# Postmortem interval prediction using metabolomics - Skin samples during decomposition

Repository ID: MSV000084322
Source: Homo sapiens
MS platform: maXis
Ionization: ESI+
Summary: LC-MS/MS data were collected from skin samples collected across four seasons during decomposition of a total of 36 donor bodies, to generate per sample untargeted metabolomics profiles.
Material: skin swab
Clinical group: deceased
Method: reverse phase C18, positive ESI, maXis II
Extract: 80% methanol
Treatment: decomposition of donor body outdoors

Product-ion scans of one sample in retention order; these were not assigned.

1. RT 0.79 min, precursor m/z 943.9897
peaks <- data.frame(mz = c(240.0866, 365.0900, 403.1696, 450.6718, 457.1105, 480.9844, 499.0935, 533.0897, 569.1003, 611.9203, 634.1914, 754.9376, 789.1991, 943.9962),
  intensity = c(59, 105, 61, 54, 54, 91, 72, 49, 85, 46, 51, 46, 57, 1000))

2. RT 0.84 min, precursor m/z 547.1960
peaks <- data.frame(mz = c(115.9575, 213.1186, 229.9183, 233.0803, 250.8974, 251.1201, 267.1643, 273.0603, 337.1064, 337.1696, 338.0361, 338.1132, 339.1070, 340.9973),
  intensity = c(30, 30, 42, 200, 33, 32, 35, 52, 1000, 46, 54, 270, 52, 42))

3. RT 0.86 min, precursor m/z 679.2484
peaks <- data.frame(mz = c(208.0465, 274.9944, 289.9899, 303.0933, 304.1955, 337.1075, 338.1076, 346.1591, 348.0267, 365.0246, 365.0814, 365.1355, 366.0958, 366.1414),
  intensity = c(23, 24, 20, 20, 28, 499, 94, 29, 26, 27, 113, 1000, 83, 184))

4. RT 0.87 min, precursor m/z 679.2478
peaks <- data.frame(mz = c(286.1416, 337.0596, 337.1075, 338.0204, 338.1172, 348.1263, 365.0192, 365.0714, 365.1383, 366.0988, 366.1385, 367.1312, 423.2674, 635.3203),
  intensity = c(24, 108, 490, 25, 34, 25, 31, 103, 1000, 57, 252, 21, 25, 27))

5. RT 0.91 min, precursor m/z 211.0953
peaks <- data.frame(mz = c(85.1052, 105.0363, 119.9389, 123.0464, 148.9451, 149.0638, 195.1252, 198.7953),
  intensity = c(197, 346, 115, 137, 84, 1000, 498, 60))

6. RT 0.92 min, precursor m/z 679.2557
peaks <- data.frame(mz = c(226.0134, 337.1030, 338.0576, 338.1074, 365.1345, 366.1406, 367.1346, 367.2554, 453.9371),
  intensity = c(26, 556, 24, 83, 1000, 134, 65, 30, 22))

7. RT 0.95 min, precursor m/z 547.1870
peaks <- data.frame(mz = c(205.1252, 233.0497, 233.0786, 249.0607, 337.1032, 337.1980, 337.6984, 337.9534, 338.0950, 339.1180, 362.8137, 369.9940, 528.1334, 545.1711),
  intensity = c(30, 62, 172, 46, 1000, 40, 36, 42, 117, 36, 29, 31, 46, 32))

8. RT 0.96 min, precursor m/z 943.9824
peaks <- data.frame(mz = c(173.0228, 229.0836, 333.4147, 472.6785, 569.0978, 589.8345, 592.9730, 654.0408, 661.1564, 674.0563, 763.9862, 771.0136, 809.9662),
  intensity = c(842, 193, 1000, 298, 737, 333, 894, 579, 211, 754, 790, 456, 842))

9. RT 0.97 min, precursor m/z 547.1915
peaks <- data.frame(mz = c(225.0948, 233.0774, 236.0478, 237.0396, 315.1496, 337.0001, 337.1066, 338.0858, 338.1103, 339.1019, 365.1260, 383.0830, 407.0414, 507.0028),
  intensity = c(38, 298, 31, 36, 48, 39, 1000, 157, 270, 41, 44, 52, 36, 37))

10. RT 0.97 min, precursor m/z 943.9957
peaks <- data.frame(mz = c(306.8512, 318.8251, 337.0703, 552.8015, 638.9656, 677.9948, 680.5497, 754.0214, 788.8409, 794.9574, 827.9772, 885.9728, 926.8917, 943.9962),
  intensity = c(58, 63, 56, 37, 58, 85, 34, 58, 39, 43, 105, 53, 43, 1000))

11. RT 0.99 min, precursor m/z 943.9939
peaks <- data.frame(mz = c(156.0740, 233.0783, 305.0330, 321.9319, 337.1075, 480.9911, 559.0054, 565.9333, 619.0361, 635.3323, 645.4412, 902.0576, 902.9861, 944.0048),
  intensity = c(78, 57, 89, 76, 113, 74, 92, 46, 119, 78, 73, 53, 46, 1000))

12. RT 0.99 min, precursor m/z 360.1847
peaks <- data.frame(mz = c(92.1205, 105.0337, 150.0422, 159.0958, 163.0163, 163.0736, 164.0810, 165.0751, 244.0573, 292.9310, 332.2106, 334.1451, 343.1521),
  intensity = c(29, 297, 105, 163, 74, 1000, 171, 134, 147, 84, 126, 34, 97))

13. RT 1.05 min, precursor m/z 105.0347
peaks <- data.frame(mz = c(91.7153, 105.0317),
  intensity = c(157, 1000))

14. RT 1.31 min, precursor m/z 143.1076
peaks <- data.frame(mz = c(97.1064, 125.0964, 126.1062),
  intensity = c(1000, 877, 742))

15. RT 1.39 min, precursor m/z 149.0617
peaks <- data.frame(mz = c(99.0088, 105.0304, 131.0582, 131.9706, 149.0591),
  intensity = c(164, 196, 284, 248, 1000))

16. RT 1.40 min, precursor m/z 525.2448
peaks <- data.frame(mz = c(163.0394, 183.0940, 217.0705, 263.0792, 336.1339, 337.0556, 337.1070, 338.0574, 338.1087, 342.0479, 365.0676, 365.1365, 366.1256, 481.3046),
  intensity = c(68, 90, 56, 54, 50, 42, 117, 50, 51, 52, 56, 1000, 161, 65))

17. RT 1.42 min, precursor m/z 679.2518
peaks <- data.frame(mz = c(297.0492, 328.9980, 337.1067, 338.0669, 338.0967, 338.1214, 339.1094, 365.1338, 366.0823, 366.1300, 367.1135, 385.0662, 391.0773, 411.1530),
  intensity = c(28, 27, 589, 60, 39, 100, 34, 1000, 55, 257, 39, 29, 30, 40))

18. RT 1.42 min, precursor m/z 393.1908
peaks <- data.frame(mz = c(149.0184, 167.0349, 181.0538, 183.0986, 203.9940, 223.0981, 233.0259, 233.0801, 234.0374, 234.0816, 246.0750, 285.0620, 329.1592, 347.1631),
  intensity = c(94, 70, 74, 143, 61, 77, 60, 1000, 68, 175, 58, 62, 75, 82))

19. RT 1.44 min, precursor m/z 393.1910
peaks <- data.frame(mz = c(105.0346, 183.0900, 211.7709, 217.0300, 233.0436, 233.0813, 234.0796, 235.1050, 240.9993, 251.0770, 265.1366, 327.1520, 355.1624, 369.1600),
  intensity = c(117, 252, 94, 41, 193, 1000, 180, 72, 61, 141, 98, 66, 70, 82))

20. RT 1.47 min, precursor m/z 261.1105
peaks <- data.frame(mz = c(139.0656, 160.9915, 196.0737, 235.0521, 261.1135),
  intensity = c(190, 66, 131, 110, 1000))

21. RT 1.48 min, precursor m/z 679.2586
peaks <- data.frame(mz = c(287.0493, 337.0317, 337.1058, 338.0898, 364.9545, 365.0231, 365.0370, 365.1344, 366.1328, 367.1375, 368.1466, 463.0773, 502.9057),
  intensity = c(28, 28, 486, 114, 27, 29, 37, 1000, 270, 43, 49, 33, 21))

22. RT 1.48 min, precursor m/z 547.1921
peaks <- data.frame(mz = c(157.0813, 233.0538, 233.0804, 305.0853, 324.1396, 335.1247, 337.0078, 337.1021, 338.1095, 339.1096, 339.2028, 366.0906, 374.3354, 407.0446),
  intensity = c(58, 46, 214, 48, 45, 54, 73, 1000, 243, 73, 48, 43, 43, 50))

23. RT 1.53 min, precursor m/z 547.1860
peaks <- data.frame(mz = c(193.1864, 233.0718, 234.0657, 234.0870, 267.1600, 273.1370, 276.0018, 337.0186, 337.1059, 338.1083, 339.1093, 339.1413, 406.9643, 547.1898),
  intensity = c(23, 154, 28, 37, 25, 34, 56, 41, 1000, 258, 42, 25, 22, 21))

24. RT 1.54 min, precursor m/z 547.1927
peaks <- data.frame(mz = c(191.0242, 233.0341, 233.0822, 234.0861, 235.0822, 264.9408, 283.1102, 301.0742, 337.1036, 338.0956, 339.0470, 406.1345, 407.0836, 441.2864),
  intensity = c(50, 39, 215, 71, 35, 55, 39, 37, 1000, 246, 41, 39, 45, 37))

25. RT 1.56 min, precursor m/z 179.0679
peaks <- data.frame(mz = c(137.0547),
  intensity = c(1000))

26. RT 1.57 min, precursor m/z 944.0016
peaks <- data.frame(mz = c(175.9956, 337.1107, 383.1062, 432.7834, 480.4852, 547.4899, 571.1452, 586.8704, 598.9414, 677.9312, 677.9709, 781.3256, 782.1124, 789.9744),
  intensity = c(776, 672, 836, 746, 254, 597, 328, 1000, 537, 462, 776, 462, 477, 567))

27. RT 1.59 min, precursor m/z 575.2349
peaks <- data.frame(mz = c(233.0795, 261.1036, 271.0646, 284.0458, 289.0535, 319.2067, 337.0793, 337.1086, 338.0114, 365.0909, 365.1388, 366.1473, 367.1421, 513.0714),
  intensity = c(76, 361, 54, 66, 52, 87, 133, 475, 59, 114, 1000, 137, 79, 59))

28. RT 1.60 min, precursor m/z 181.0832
peaks <- data.frame(mz = c(99.1083, 115.9893, 159.9724, 181.0859),
  intensity = c(27, 85, 63, 1000))

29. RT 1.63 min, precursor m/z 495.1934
peaks <- data.frame(mz = c(147.0698, 247.0698, 269.9272, 297.1391, 318.1956, 322.2317, 337.1069, 338.0457, 338.0731, 338.1151, 339.0906, 457.9335, 493.0952, 493.2733),
  intensity = c(54, 41, 45, 62, 46, 67, 1000, 118, 69, 250, 118, 51, 45, 56))

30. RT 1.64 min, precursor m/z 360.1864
peaks <- data.frame(mz = c(105.0344, 155.0223, 155.0748, 160.9901, 163.0769, 164.0770, 181.0526, 197.0892, 199.0608, 199.0914, 215.0252, 239.0949, 329.0688, 358.1948),
  intensity = c(101, 108, 74, 91, 1000, 122, 98, 84, 275, 95, 73, 95, 98, 69))

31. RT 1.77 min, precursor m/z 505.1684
peaks <- data.frame(mz = c(93.0138, 260.0807, 269.0090, 274.9785, 281.1111, 287.0166, 294.0951, 301.0272, 324.0763, 327.1799, 337.0988, 349.1964, 463.2197, 505.1728),
  intensity = c(250, 156, 137, 174, 308, 149, 149, 119, 119, 113, 207, 159, 156, 1000))

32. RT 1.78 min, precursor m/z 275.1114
peaks <- data.frame(mz = c(217.1045, 236.1067, 253.1063, 259.0993),
  intensity = c(1000, 842, 597, 491))

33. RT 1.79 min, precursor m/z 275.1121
peaks <- data.frame(mz = c(171.0703, 173.0101, 229.0783, 235.0796, 241.0837, 257.2285, 259.0839, 269.0657, 273.1730, 275.1141),
  intensity = c(208, 168, 217, 118, 116, 145, 61, 127, 124, 1000))

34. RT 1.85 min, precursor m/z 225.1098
peaks <- data.frame(mz = c(105.0070, 126.1064, 149.0961, 181.1176, 197.0638, 205.0716, 207.0685, 209.1524, 225.1094),
  intensity = c(89, 112, 89, 81, 60, 57, 74, 50, 1000))

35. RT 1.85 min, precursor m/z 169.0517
peaks <- data.frame(mz = c(141.0469, 141.1233, 143.3499, 169.0517),
  intensity = c(247, 162, 104, 1000))

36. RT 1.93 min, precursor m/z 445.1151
peaks <- data.frame(mz = c(132.1057, 139.0385, 199.0970, 233.0820, 234.0910, 245.0373, 285.2061, 288.1011, 288.1182, 291.0880, 337.1205, 398.0354, 437.0513, 445.1092),
  intensity = c(84, 82, 165, 429, 64, 60, 56, 81, 85, 55, 78, 60, 86, 1000))

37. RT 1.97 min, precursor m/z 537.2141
peaks <- data.frame(mz = c(165.0604, 225.0358, 225.1128, 226.0951, 247.0673, 265.0630, 301.0809, 307.0250, 336.9210, 337.1047, 338.0488, 338.1116, 339.1174, 365.0881),
  intensity = c(23, 22, 111, 22, 25, 26, 24, 33, 20, 1000, 23, 207, 58, 23))

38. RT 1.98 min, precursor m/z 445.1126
peaks <- data.frame(mz = c(171.1054, 177.0817, 180.0284, 213.0162, 217.0499, 223.1101, 233.0801, 234.0780, 236.9473, 291.0809, 307.1012, 320.0978, 389.1784, 445.1163),
  intensity = c(98, 82, 129, 82, 94, 122, 364, 117, 99, 101, 86, 156, 82, 1000))

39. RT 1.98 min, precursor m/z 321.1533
peaks <- data.frame(mz = c(105.0362, 200.1488, 257.0665, 267.0474, 270.1132, 295.1187, 303.1419, 304.1393, 305.1378, 319.0981, 319.1262, 319.2112, 321.1572),
  intensity = c(44, 58, 61, 45, 45, 50, 498, 139, 51, 66, 92, 57, 1000))

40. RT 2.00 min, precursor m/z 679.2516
peaks <- data.frame(mz = c(292.0774, 317.1464, 327.9518, 337.0182, 337.1082, 338.1103, 365.0029, 365.0338, 365.1398, 366.0904, 366.1402, 367.1440, 390.1085, 527.2086),
  intensity = c(25, 26, 35, 26, 525, 164, 32, 50, 1000, 25, 149, 82, 25, 26))

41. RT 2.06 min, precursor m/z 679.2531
peaks <- data.frame(mz = c(147.0414, 255.0522, 282.0912, 291.0822, 320.2025, 335.0705, 337.0508, 337.1032, 337.2174, 338.1048, 365.0194, 365.1370, 366.1421, 367.1520),
  intensity = c(22, 24, 26, 44, 22, 21, 43, 542, 22, 118, 34, 1000, 245, 34))

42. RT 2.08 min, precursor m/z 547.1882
peaks <- data.frame(mz = c(151.0311, 215.1329, 221.0384, 231.1027, 233.0341, 233.0799, 235.0739, 299.9330, 317.0854, 337.0300, 337.1045, 338.1070, 347.1611, 384.0901),
  intensity = c(62, 62, 101, 60, 84, 140, 60, 60, 64, 110, 1000, 330, 64, 62))

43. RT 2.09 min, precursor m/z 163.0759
peaks <- data.frame(mz = c(98.9926, 105.0196, 106.0431, 127.0847, 147.0494, 163.0794),
  intensity = c(146, 344, 167, 278, 181, 1000))

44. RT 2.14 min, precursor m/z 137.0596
peaks <- data.frame(mz = c(136.0677, 137.0164, 137.0563, 137.0898),
  intensity = c(146, 148, 1000, 170))

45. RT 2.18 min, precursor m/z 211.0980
peaks <- data.frame(mz = c(95.0244, 95.0471, 105.0013, 105.0363, 143.9964, 149.0268, 149.0606, 150.0681, 193.1425, 195.0591, 205.0421, 209.0795, 211.0940),
  intensity = c(121, 240, 172, 1000, 129, 192, 784, 92, 124, 124, 153, 95, 568))

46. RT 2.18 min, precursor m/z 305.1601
peaks <- data.frame(mz = c(127.0484, 137.0621, 138.0614, 143.0968, 161.0997, 166.0594, 175.0908, 181.0285, 209.0862, 242.0924, 261.0757, 278.1520, 303.1223, 305.1587),
  intensity = c(75, 456, 73, 80, 66, 74, 73, 74, 70, 86, 93, 65, 90, 1000))

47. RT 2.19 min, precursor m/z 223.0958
peaks <- data.frame(mz = c(113.0217, 123.0516, 127.0839, 177.0105, 189.0442, 193.9510, 197.0552, 205.0614, 205.1268, 207.1154, 207.1363, 221.0818),
  intensity = c(618, 393, 887, 506, 393, 202, 933, 460, 1000, 494, 595, 842))

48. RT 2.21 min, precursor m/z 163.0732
peaks <- data.frame(mz = c(105.0325, 163.0757),
  intensity = c(403, 1000))

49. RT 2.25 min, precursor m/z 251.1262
peaks <- data.frame(mz = c(103.0786, 115.0696, 116.9761, 169.0946, 175.0059, 217.0828, 220.0771, 223.0658, 232.1006, 235.0994, 245.9646, 251.1273),
  intensity = c(149, 102, 27, 108, 91, 35, 73, 98, 68, 151, 102, 1000))

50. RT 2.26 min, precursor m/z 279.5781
peaks <- data.frame(mz = c(84.9613, 85.0603, 125.0602, 177.0072, 185.0742, 186.0874, 187.0636, 189.0079, 192.9641, 197.0878, 204.0683, 219.0145, 263.0778, 263.0971),
  intensity = c(277, 323, 282, 382, 1000, 396, 304, 409, 359, 341, 304, 341, 332, 441))

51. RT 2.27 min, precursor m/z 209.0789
peaks <- data.frame(mz = c(95.0746, 105.0027, 105.0364, 114.1350, 149.0601, 165.0596, 165.0917, 178.0549, 179.0360, 194.0325, 194.0565, 209.0771),
  intensity = c(41, 32, 56, 52, 41, 41, 32, 36, 101, 33, 139, 1000))

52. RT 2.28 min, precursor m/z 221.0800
peaks <- data.frame(mz = c(113.0553, 181.0743, 188.1204, 221.0805),
  intensity = c(89, 113, 90, 1000))

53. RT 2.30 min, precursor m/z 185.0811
peaks <- data.frame(mz = c(95.0792, 110.0305, 111.0415, 125.0635, 151.0832, 153.0516, 154.0619, 155.0690, 166.0477, 166.0943, 168.1043, 170.0590, 178.9958, 185.0848),
  intensity = c(184, 96, 210, 167, 147, 550, 371, 45, 113, 125, 198, 102, 167, 1000))

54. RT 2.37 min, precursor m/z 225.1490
peaks <- data.frame(mz = c(97.0637, 109.1002, 122.1063, 123.1200, 124.1147, 141.9625, 155.0737, 165.0939, 181.0487, 189.1230, 196.0675, 207.1033, 207.1424, 225.1515),
  intensity = c(246, 182, 228, 991, 277, 207, 192, 192, 441, 319, 198, 219, 973, 1000))

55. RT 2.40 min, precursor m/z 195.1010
peaks <- data.frame(mz = c(97.0932, 125.0985, 136.0414, 146.0360, 163.0364, 179.0817, 189.0393),
  intensity = c(556, 597, 1000, 542, 681, 653, 639))

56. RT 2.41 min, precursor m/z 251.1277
peaks <- data.frame(mz = c(151.1179, 176.1548, 192.1447, 204.1161, 206.0802, 215.1160, 219.0987, 231.0797, 233.0843, 234.0675, 234.1097, 249.0607),
  intensity = c(571, 419, 327, 490, 490, 429, 357, 531, 531, 245, 1000, 449))

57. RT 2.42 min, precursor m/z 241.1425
peaks <- data.frame(mz = c(109.0646, 125.0883, 165.0879, 183.1763, 189.1090, 203.0572, 205.1288, 207.1413, 208.1408, 223.1013, 223.1381, 225.1183, 236.9875, 241.1451),
  intensity = c(86, 96, 137, 86, 106, 99, 111, 120, 95, 171, 89, 93, 99, 1000))

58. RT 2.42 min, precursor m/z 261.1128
peaks <- data.frame(mz = c(97.9728, 113.0307, 138.1429, 169.0857, 187.0914, 198.9657, 201.1143, 215.0654, 217.0726, 225.0435, 225.1107, 226.1558, 243.1318, 261.1094),
  intensity = c(50, 39, 82, 57, 87, 69, 58, 45, 64, 42, 27, 62, 62, 1000))

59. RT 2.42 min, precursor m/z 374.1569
peaks <- data.frame(mz = c(123.0807, 187.0968, 188.1055, 199.0606, 204.1069, 207.1256, 209.0733, 222.0929, 222.1180, 285.0650, 321.0561, 341.0787, 372.2777, 374.1600),
  intensity = c(133, 296, 133, 210, 386, 126, 149, 269, 300, 126, 147, 135, 203, 1000))

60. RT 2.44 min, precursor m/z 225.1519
peaks <- data.frame(mz = c(99.0491, 140.0174, 144.1136, 147.0745, 155.0602, 161.0618, 167.0792, 184.1167, 192.9942, 200.9710, 207.0674, 207.1191, 207.1444, 208.0579),
  intensity = c(647, 588, 576, 612, 682, 623, 906, 576, 776, 623, 776, 576, 1000, 553))

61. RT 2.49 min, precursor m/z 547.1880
peaks <- data.frame(mz = c(151.0415, 162.0618, 167.0454, 167.0861, 233.0763, 283.1153, 291.0670, 337.0112, 337.1017, 338.1048, 339.0910, 361.0570, 387.1147, 544.3110),
  intensity = c(45, 47, 45, 46, 196, 57, 46, 61, 1000, 296, 49, 52, 58, 50))

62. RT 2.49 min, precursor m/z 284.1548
peaks <- data.frame(mz = c(95.0843, 125.0642, 135.1252, 155.0572, 171.1454, 205.1194, 247.2553, 249.0698, 249.1497, 265.1001, 265.1443, 266.1297, 267.1231, 282.1451),
  intensity = c(296, 204, 266, 204, 252, 222, 204, 320, 299, 431, 1000, 284, 296, 470))

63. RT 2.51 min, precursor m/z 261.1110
peaks <- data.frame(mz = c(119.0801, 140.0436, 158.9944, 163.9559, 178.9815, 179.1053, 191.0626, 196.0995, 199.0884, 202.0447, 206.0952, 224.1020, 249.0355, 251.0824),
  intensity = c(688, 625, 1000, 775, 588, 700, 625, 750, 725, 650, 825, 562, 688, 637))

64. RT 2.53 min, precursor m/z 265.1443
peaks <- data.frame(mz = c(99.0490, 105.0262, 111.0344, 121.0533, 158.0621, 163.0870, 184.1010, 196.1179, 204.0824, 215.0807, 218.0712, 237.1089, 249.0825, 249.1175),
  intensity = c(550, 533, 1000, 483, 450, 425, 425, 575, 425, 458, 467, 542, 583, 617))

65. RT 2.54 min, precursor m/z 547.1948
peaks <- data.frame(mz = c(151.0435, 163.0582, 207.0401, 210.1639, 225.0869, 233.0245, 233.0787, 239.7483, 261.1121, 337.1049, 338.1140, 339.0952, 387.1036, 405.1155),
  intensity = c(50, 45, 40, 37, 44, 43, 280, 53, 52, 1000, 129, 68, 40, 41))

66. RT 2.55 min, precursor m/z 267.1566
peaks <- data.frame(mz = c(118.0752, 165.0598, 188.1188, 199.0900, 214.0027, 223.1344, 223.1794, 231.1270, 231.9613, 249.0962, 249.1145, 250.0730, 263.0856, 267.1548),
  intensity = c(45, 62, 44, 61, 39, 42, 47, 42, 49, 91, 74, 42, 47, 1000))

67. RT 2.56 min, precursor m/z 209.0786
peaks <- data.frame(mz = c(105.0363, 109.0858, 119.0557, 119.0859, 129.0307, 149.0431, 149.0644, 151.1149, 153.0833, 173.1058, 191.1118, 191.1518, 192.0556, 193.1349),
  intensity = c(324, 386, 528, 301, 301, 528, 1000, 273, 318, 290, 295, 318, 364, 404))

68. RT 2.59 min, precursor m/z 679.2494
peaks <- data.frame(mz = c(181.0572, 255.0964, 337.1066, 338.1050, 343.1160, 365.1356, 366.0868, 366.1403, 367.1318, 517.1746),
  intensity = c(22, 23, 575, 110, 24, 1000, 46, 206, 52, 25))

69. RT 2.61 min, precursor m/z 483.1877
peaks <- data.frame(mz = c(137.0291, 137.0572, 221.0543, 233.0940, 239.0809, 239.1249, 267.1607, 281.1283, 298.1183, 301.1082, 315.0870, 315.1211, 426.2194, 433.0956),
  intensity = c(484, 764, 446, 528, 745, 707, 1000, 484, 599, 459, 465, 490, 471, 446))

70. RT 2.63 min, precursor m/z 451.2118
peaks <- data.frame(mz = c(123.0526, 140.0435, 165.0899, 229.0944, 233.0827, 234.0842, 237.0920, 247.0819, 249.0844, 267.1596, 335.0804, 347.1235, 347.1652, 393.2060),
  intensity = c(414, 592, 546, 408, 618, 388, 539, 382, 507, 1000, 401, 427, 408, 888))

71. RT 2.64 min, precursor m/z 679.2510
peaks <- data.frame(mz = c(185.0472, 337.0336, 337.0732, 337.1051, 337.1585, 338.1066, 339.0461, 339.1263, 365.1374, 366.1271, 367.1474, 443.0424, 505.1054),
  intensity = c(20, 35, 125, 489, 30, 61, 23, 20, 1000, 108, 41, 22, 26))

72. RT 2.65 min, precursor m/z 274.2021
peaks <- data.frame(mz = c(118.0923, 183.1134, 195.0158, 195.0750, 213.0296, 214.7597, 215.1301, 216.1307, 227.0423, 229.0614, 235.0905, 237.1509, 239.1417, 274.2023),
  intensity = c(29, 23, 26, 20, 24, 19, 457, 65, 18, 18, 21, 33, 33, 1000))

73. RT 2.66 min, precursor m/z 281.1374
peaks <- data.frame(mz = c(95.0917, 159.1211, 174.9825, 183.1326, 185.1350, 192.0593, 203.0793, 209.1922, 221.9024, 223.0951, 231.0443, 249.0669, 250.0642, 281.1362),
  intensity = c(72, 86, 103, 78, 86, 98, 78, 81, 73, 88, 316, 189, 67, 1000))

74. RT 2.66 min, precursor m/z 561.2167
peaks <- data.frame(mz = c(195.0343, 213.0463, 214.0507, 231.0519, 231.0994, 249.0636, 337.1068, 338.1131, 385.1626, 387.0367, 387.1329, 388.1424, 389.1423, 405.1383),
  intensity = c(84, 140, 65, 171, 42, 309, 113, 60, 71, 59, 1000, 169, 83, 41))

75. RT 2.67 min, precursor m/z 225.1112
peaks <- data.frame(mz = c(99.0474, 109.1030, 121.0047, 121.0290, 127.1005, 149.0774, 173.1099, 181.0742, 195.9702, 207.1382, 209.0019, 209.1573, 223.0901, 225.1112),
  intensity = c(92, 51, 53, 79, 54, 55, 60, 67, 69, 132, 70, 68, 69, 1000))

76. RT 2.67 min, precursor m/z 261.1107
peaks <- data.frame(mz = c(140.1150, 160.9659, 161.0569, 178.9602, 179.0890, 181.1022, 181.1282, 183.0861, 207.1436, 211.0955, 223.1582, 227.1669, 243.1303, 261.1147),
  intensity = c(71, 75, 74, 93, 98, 98, 78, 83, 66, 70, 65, 80, 73, 1000))

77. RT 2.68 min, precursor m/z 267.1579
peaks <- data.frame(mz = c(141.0908, 159.0822, 178.0555, 187.0602, 187.0894, 204.0762, 208.1054, 221.1474, 222.0163, 239.0925, 249.1090, 250.0618, 265.1360, 267.1549),
  intensity = c(36, 38, 24, 39, 31, 24, 31, 27, 33, 32, 297, 36, 28, 1000))

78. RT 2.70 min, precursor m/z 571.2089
peaks <- data.frame(mz = c(181.0508, 185.0638, 227.1312, 233.0885, 234.0829, 247.1393, 249.1116, 255.1161, 267.1556, 337.0999, 357.1867, 365.1349, 389.1638, 569.2960),
  intensity = c(1000, 287, 169, 220, 174, 169, 365, 167, 205, 186, 159, 437, 208, 176))

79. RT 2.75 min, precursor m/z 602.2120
peaks <- data.frame(mz = c(167.0670, 181.0469, 249.1131, 250.1211, 251.1237, 261.1081, 267.1245, 337.1002, 355.1561, 365.1380, 406.1869, 423.2047, 449.1046, 479.1483),
  intensity = c(116, 62, 1000, 167, 80, 106, 322, 90, 62, 111, 58, 75, 60, 57))

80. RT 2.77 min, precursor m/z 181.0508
peaks <- data.frame(mz = c(125.1000, 145.0726, 155.0617, 163.0732, 177.0837, 181.0472),
  intensity = c(41, 48, 43, 42, 75, 1000))

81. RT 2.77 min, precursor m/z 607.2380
peaks <- data.frame(mz = c(181.0512, 189.0606, 291.0954, 291.1237, 293.1345, 337.0908, 365.1352, 366.1478, 445.1709, 445.1902, 605.0793, 605.1605, 605.2236, 607.2441),
  intensity = c(65, 75, 43, 48, 57, 107, 333, 112, 100, 100, 72, 102, 1000, 636))

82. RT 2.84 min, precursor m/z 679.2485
peaks <- data.frame(mz = c(167.0731, 218.0872, 243.1021, 311.0548, 337.1064, 338.1077, 365.1360, 366.0939, 366.1417, 367.1299, 367.1635, 369.1459, 369.2320, 395.1670),
  intensity = c(28, 27, 29, 26, 547, 84, 1000, 33, 149, 35, 29, 32, 51, 30))

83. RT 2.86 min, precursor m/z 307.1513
peaks <- data.frame(mz = c(95.0522, 125.1006, 163.1462, 175.0705, 180.0636, 206.1136, 216.1754, 233.0343, 262.1141, 271.0783, 289.1465, 299.0750, 305.2314, 307.1540),
  intensity = c(78, 59, 91, 81, 76, 88, 61, 61, 66, 75, 125, 89, 61, 1000))

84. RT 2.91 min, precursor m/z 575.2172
peaks <- data.frame(mz = c(155.0160, 183.0679, 217.0773, 265.0834, 267.1584, 273.0664, 275.0550, 333.1293, 337.1036, 365.0807, 365.1282, 366.1423, 372.1102, 575.2161),
  intensity = c(163, 157, 150, 134, 165, 165, 132, 163, 297, 259, 297, 277, 134, 1000))

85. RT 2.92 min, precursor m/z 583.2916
peaks <- data.frame(mz = c(151.0392, 181.0509, 267.1573, 268.1537, 269.1647, 283.0729, 285.1207, 337.1037, 337.1673, 338.1002, 338.1260, 581.2336, 581.3270, 583.2984),
  intensity = c(75, 35, 1000, 129, 30, 23, 33, 96, 23, 25, 23, 22, 30, 108))

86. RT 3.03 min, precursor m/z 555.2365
peaks <- data.frame(mz = c(167.0723, 181.0479, 181.0854, 193.0859, 212.0999, 247.1011, 249.1210, 250.1038, 251.1227, 263.1311, 267.1677, 355.1544, 405.1866, 471.1143),
  intensity = c(1000, 315, 922, 184, 123, 126, 120, 172, 130, 253, 129, 117, 425, 151))

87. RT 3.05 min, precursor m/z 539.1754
peaks <- data.frame(mz = c(167.0713, 181.0083, 181.0517, 181.0850, 183.0661, 233.0755, 257.1438, 291.1212, 307.1426, 307.1588, 329.0802, 337.0964, 499.3749, 539.1742),
  intensity = c(116, 116, 173, 209, 167, 171, 132, 144, 110, 126, 146, 255, 111, 1000))

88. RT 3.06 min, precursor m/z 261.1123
peaks <- data.frame(mz = c(81.0688, 106.0364, 155.1090, 171.1061, 176.9855, 183.0819, 223.1707, 227.1096, 234.9952, 235.0660, 243.1647, 245.0413, 245.1286, 261.1111),
  intensity = c(104, 91, 78, 86, 82, 125, 99, 91, 104, 117, 82, 91, 153, 1000))

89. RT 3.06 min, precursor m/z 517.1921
peaks <- data.frame(mz = c(151.0417, 167.0724, 181.0516, 211.0538, 211.0983, 233.0726, 233.0882, 307.1553, 308.1626, 309.1664, 327.1421, 337.0964, 424.1483, 515.1955),
  intensity = c(141, 113, 115, 150, 1000, 120, 123, 410, 166, 151, 104, 147, 113, 193))

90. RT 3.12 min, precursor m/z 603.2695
peaks <- data.frame(mz = c(181.0534, 209.0478, 227.0616, 245.0718, 263.0815, 263.1255, 264.0885, 307.1530, 337.1084, 365.1270, 415.1638, 416.1693, 417.1773, 434.1807),
  intensity = c(46, 31, 159, 83, 149, 29, 43, 42, 57, 47, 1000, 198, 55, 46))

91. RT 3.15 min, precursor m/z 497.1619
peaks <- data.frame(mz = c(107.0494, 151.0424, 165.0884, 181.0549, 185.1183, 287.1321, 307.1524, 317.1751, 319.0856, 337.0666, 337.1074, 338.1031, 365.1297, 497.1595),
  intensity = c(98, 109, 128, 197, 108, 117, 252, 108, 99, 182, 498, 200, 111, 1000))
